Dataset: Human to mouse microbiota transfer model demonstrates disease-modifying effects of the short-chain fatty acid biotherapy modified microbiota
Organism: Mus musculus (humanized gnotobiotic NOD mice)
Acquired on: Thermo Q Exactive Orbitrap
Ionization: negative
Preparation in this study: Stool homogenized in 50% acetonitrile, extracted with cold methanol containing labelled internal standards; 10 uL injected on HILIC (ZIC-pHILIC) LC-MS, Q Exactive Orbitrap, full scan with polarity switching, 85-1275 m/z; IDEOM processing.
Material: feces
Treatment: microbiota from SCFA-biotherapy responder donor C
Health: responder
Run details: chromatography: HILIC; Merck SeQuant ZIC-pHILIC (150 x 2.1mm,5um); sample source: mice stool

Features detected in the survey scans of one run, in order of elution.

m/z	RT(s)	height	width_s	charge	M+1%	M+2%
332.114	354	2.5e5	11	-	-	-
259.118	354	2.5e5	40	-	-	-
271.131	354	2.4e5	28	-	-	-
267.051	355	1.1e6	40	-	-	-
225.113	355	1.1e6	9	-	-	-
289.111	355	9.7e5	7	-	-	-
303.089	355	9.6e5	20	-	-	-
381.193	355	8.8e5	10	-	-	-
195.030	355	6.3e5	28	-	-	-
113.000	355	6.2e5	12	-	-	-
299.056	355	5.7e5	35	-	-	-
321.097	355	4.8e5	27	-	-	-
280.082	355	4.5e5	30	-	-	-
423.175	355	4.0e5	28	-	-	-
284.078	355	3.6e5	31	-	-	-
912.008	355	3.5e5	31	-	-	-
518.356	355	3.1e5	44	-	-	-
305.108	355	3.0e5	5	-	-	-
199.098	355	3.0e5	9	-	-	-
257.649	355	3.0e5	6	-	-	-
229.108	355	3.0e5	15	-	-	-
315.071	355	2.8e5	37	-	-	-
337.139	355	2.7e5	6	-	-	-
288.088	355	2.7e5	18	-	-	-
518.319	355	2.5e5	12	-	-	-
152.035	355	2.4e5	9	-	-	-
257.138	356	2.6e6	13	1	15	-
381.228	356	2.2e6	17	1	28	-
256.065	356	1.8e6	12	-	-	-
250.072	356	9.5e5	29	-	-	-
112.992	356	6.5e5	19	-	-	-
207.012	356	6.4e5	7	-	-	-
243.051	356	4.8e5	28	-	-	-
260.114	356	4.4e5	32	-	-	-
279.052	356	3.8e5	37	-	-	-
316.187	356	3.5e5	14	-	-	-
258.098	356	3.4e5	10	-	-	-
141.056	356	3.0e5	25	-	-	-
345.133	356	2.8e5	28	-	-	-
207.067	356	2.8e5	49	-	-	-
199.109	356	2.8e5	6	-	-	-
489.322	356	2.8e5	7	-	-	-
101.024	356	2.5e5	27	-	-	-
291.087	356	2.5e5	8	-	-	-
305.087	356	2.4e5	13	-	-	-
131.071	356	1.5e6	24	-	-	-
594.241	356	1.4e6	20	1	28	-
293.151	356	8.5e5	15	-	-	-
297.616	356	8.4e5	13	-	-	-
353.172	356	7.8e5	15	-	-	-
201.114	356	5.8e5	11	-	-	-
336.109	356	5.0e5	26	-	-	-
393.286	356	4.9e5	13	-	-	-
379.103	356	4.1e5	41	-	-	-
286.093	356	4.0e5	35	-	-	-
299.074	356	3.7e5	31	-	-	-
223.109	356	3.4e5	26	-	-	-
345.167	356	3.3e5	9	-	-	-
227.139	356	3.1e5	24	-	-	-
450.224	356	2.9e5	10	-	-	-
149.061	356	2.7e5	38	-	-	-
515.297	356	2.6e5	8	-	-	-
380.099	356	2.4e5	9	-	-	-
361.223	357	1.0e6	25	-	-	-
297.061	357	4.2e5	26	-	-	-
243.160	357	4.1e5	13	-	-	-
304.082	357	4.0e5	86	-	-	-
182.028	357	3.6e5	4	-	-	-
231.088	357	3.5e5	5	-	-	-
184.098	357	3.4e5	5	-	-	-
215.093	357	3.1e5	28	-	-	-
376.150	357	2.9e5	10	-	-	-
364.104	357	2.8e5	29	-	-	-
168.067	357	2.6e5	9	-	-	-
475.123	357	2.4e5	9	-	-	-
294.098	358	9.6e5	34	-	-	-
243.125	358	9.1e5	77	-	-	-
198.077	358	8.9e5	38	-	-	-
151.040	358	7.6e5	49	-	-	-
213.077	358	5.4e5	41	-	-	-
324.080	358	4.9e5	31	-	-	-
255.087	358	4.2e5	44	-	-	-
193.051	358	4.2e5	27	-	-	-
183.066	358	4.1e5	27	-	-	-
307.071	358	3.8e5	8	-	-	-
186.114	358	3.5e5	5	-	-	-
153.056	358	3.2e5	49	-	-	-
102.064	358	3.1e5	34	-	-	-
285.098	358	3.0e5	37	-	-	-
399.167	358	2.6e5	12	-	-	-
200.057	358	2.6e5	35	-	-	-
226.108	358	2.6e5	20	-	-	-
375.201	358	2.3e5	14	-	-	-
253.071	359	1.5e6	51	-	-	-
264.087	359	1.3e6	48	-	-	-
91.022	359	8.8e5	13	-	-	-
112.977	359	7.0e5	15	-	-	-
378.119	359	6.7e5	26	-	-	-
191.056	359	3.1e5	19	-	-	-
252.135	359	2.5e5	12	-	-	-
284.126	360	1.6e6	111	-	-	-
259.082	360	4.9e5	29	-	-	-
212.093	360	3.6e5	28	-	-	-
353.087	360	3.3e5	50	-	-	-
241.119	360	2.9e5	34	-	-	-
239.093	360	2.5e5	8	-	-	-
215.048	361	1.5e6	66	-	-	-
241.072	361	7.8e5	66	-	-	-
366.118	361	3.9e5	10	-	-	-
355.103	361	3.4e5	47	-	-	-
488.239	361	3.2e5	28	-	-	-
206.046	361	2.8e5	30	-	-	-
361.162	361	2.6e5	22	-	-	-
256.119	362	9.5e5	100	-	-	-
269.102	362	5.5e5	14	-	-	-
181.051	362	5.5e5	32	-	-	-
232.119	362	3.8e5	15	-	-	-
283.130	362	3.6e5	10	-	-	-
215.140	362	3.4e5	23	-	-	-
352.104	362	2.6e5	35	-	-	-
323.077	363	2.5e6	85	-	-	-
112.972	363	7.9e5	16	-	-	-
113.000	363	6.5e5	10	-	-	-
158.082	363	5.6e5	49	-	-	-
268.998	363	4.8e5	13	-	-	-
343.102	363	4.6e5	28	-	-	-
335.125	363	4.2e5	34	-	-	-
96.970	363	3.9e5	39	-	-	-
266.103	363	3.8e5	39	-	-	-
312.108	363	3.3e5	29	-	-	-
341.146	363	3.1e5	73	-	-	-
212.056	363	3.0e5	56	-	-	-
331.151	363	2.5e5	8	-	-	-
401.218	363	2.5e5	5	-	-	-
172.098	363	2.3e5	35	-	-	-
174.986	364	2.5e6	28	-	-	-
103.040	364	1.2e6	75	-	-	-
112.979	364	7.0e5	14	-	-	-
269.022	364	5.8e5	30	-	-	-
112.997	364	5.8e5	14	-	-	-
242.067	364	5.2e5	57	-	-	-
310.142	364	3.7e5	25	-	-	-
269.006	364	3.3e5	8	-	-	-
140.035	364	2.6e5	23	-	-	-
347.136	365	6.0e5	25	-	-	-
276.088	365	3.5e5	53	-	-	-
150.056	365	2.8e5	25	-	-	-
231.135	366	7.8e5	66	-	-	-
194.048	366	6.9e5	28	-	-	-
201.077	366	3.6e5	46	-	-	-
123.045	366	3.5e5	51	-	-	-
394.114	366	3.3e5	21	-	-	-
280.118	366	3.1e5	27	-	-	-
219.175	366	3.1e5	85	-	-	-
279.100	366	2.4e5	9	-	-	-
365.135	366	5.0e5	28	-	-	-
364.162	366	2.8e5	9	-	-	-
348.166	366	2.5e5	10	-	-	-
267.030	367	1.5e6	37	1	19	-
324.108	367	4.3e5	39	-	-	-
245.114	367	3.8e5	28	-	-	-
155.035	367	2.5e5	28	-	-	-
339.108	367	2.4e5	14	-	-	-
272.076	367	2.4e5	26	-	-	-
144.045	368	5.9e5	37	-	-	-
135.045	368	5.0e5	44	-	-	-
383.038	368	4.5e5	22	-	-	-
149.028	369	1.1e6	50	-	-	-
310.092	369	7.2e5	46	-	-	-
289.111	369	3.3e5	10	-	-	-
302.172	369	2.8e5	31	-	-	-
309.097	369	2.7e5	21	-	-	-
303.073	369	2.7e5	61	-	-	-
351.108	369	2.6e5	7	-	-	-
123.009	369	2.6e5	13	-	-	-
150.020	369	2.5e5	29	-	-	-
203.056	370	6.2e5	29	-	-	-
189.077	370	6.0e5	31	-	-	-
137.061	370	3.8e5	27	-	-	-
112.972	370	3.8e5	8	-	-	-
168.067	370	3.4e5	10	-	-	-
170.082	370	3.3e5	33	-	-	-
331.151	370	2.5e5	24	-	-	-
366.118	370	2.4e5	16	-	-	-
237.040	371	1.9e6	25	-	-	-
187.061	371	1.0e6	30	-	-	-
257.067	371	1.0e6	32	-	-	-
217.108	371	5.8e5	29	-	-	-
387.108	371	5.7e5	35	-	-	-
307.084	371	5.2e5	12	-	-	-
225.040	371	4.6e5	46	-	-	-
263.070	371	4.4e5	8	-	-	-
139.040	371	4.4e5	37	-	-	-
313.092	371	3.3e5	69	-	-	-
137.024	371	3.0e5	31	-	-	-
380.099	371	2.4e5	38	-	-	-
225.077	372	7.7e5	39	-	-	-
255.056	372	7.4e5	34	-	-	-
231.051	372	6.2e5	27	-	-	-
114.056	372	5.1e5	54	-	-	-
